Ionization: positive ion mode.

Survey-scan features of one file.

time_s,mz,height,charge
114,166.068,5.0e1,-
115,332.127,8.1e1,-
115,328.115,4.0e1,-
115,170.044,3.4e1,-
115,247.126,3.2e1,-
118,414.155,5.1e1,-
119,210.062,5.9e1,-
119,372.110,5.3e1,-
121,138.089,7.1e1,-
123,147.046,1.2e2,-
133,130.966,7.1e1,-
136,233.981,3.6e1,-
136,303.081,4.7e1,-
138,323.062,3.3e1,-
139,186.955,5.4e1,-
139,130.007,4.3e1,-
139,111.021,4.1e1,-
142,146.060,1.3e2,-
145,180.065,1.2e2,-
146,508.141,4.9e1,-
146,192.063,7.7e1,-
146,211.078,4.4e1,-
147,125.022,6.9e1,-
147,343.033,3.4e1,-
148,138.053,6.6e1,-
148,102.012,4.3e1,-
148,143.035,3.4e1,-
151,127.040,6.4e1,-
152,127.036,7.9e1,-
152,130.007,4.4e1,-
152,313.050,4.0e1,-
152,382.006,3.7e1,-
153,380.994,1.4e2,-
153,431.997,1.2e2,-
153,328.084,1.2e2,-
153,118.031,1.1e2,-
153,166.036,1.0e2,-
153,148.023,8.5e1,-
153,240.048,7.1e1,-
154,167.089,8.9e1,-
154,121.082,6.1e1,-
156,186.957,5.3e1,-
156,344.079,3.4e1,-
159,371.001,1.1e2,1
159,158.079,1.1e2,-
159,358.087,6.3e1,-
159,155.032,1.0e2,-
159,341.043,5.6e1,-
159,137.021,5.5e1,-
160,162.056,7.1e1,-
161,194.082,8.6e1,-
161,132.082,4.6e1,-
163,220.117,9.7e1,-
163,130.966,8.3e1,-
163,154.983,3.7e1,-
165,282.979,6.5e1,-
165,128.951,6.9e1,-
165,182.041,3.5e1,-
169,188.108,1.3e2,-
169,283.077,3.9e1,-
170,534.028,7.1e1,-
170,225.072,3.3e1,-
172,355.110,6.4e1,-
173,158.001,1.0e2,-
175,192.140,1.3e2,-
176,111.019,3.8e1,-
177,128.949,6.3e1,-
178,130.008,5.1e1,-
178,102.012,4.1e1,-
178,186.953,5.6e1,-
180,130.966,8.0e1,-
181,128.951,6.8e1,-
181,102.014,4.1e1,-
181,310.156,7.6e1,1
183,914.042,5.7e1,-
183,476.975,7.3e1,-
184,1091.061,1.4e2,-
184,668.992,1.2e2,-
184,422.056,1.2e2,-
184,1231.157,1.0e2,-
184,1090.050,9.6e1,-
184,766.963,9.1e1,-
184,1093.045,6.3e1,-
184,696.038,5.6e1,-
184,897.026,5.3e1,1
184,506.941,4.8e1,-
184,745.151,4.6e1,-
184,134.044,3.9e1,-
184,178.036,3.8e1,-
184,1383.056,3.7e1,-
184,655.012,3.6e1,-
184,540.118,3.5e1,-
184,767.960,1.3e2,1
184,1104.253,1.1e2,1
184,779.143,8.8e1,-
184,404.045,8.7e1,-
184,939.171,7.1e1,-
184,128.052,6.4e1,-
184,133.051,5.8e1,-
184,358.088,5.1e1,-
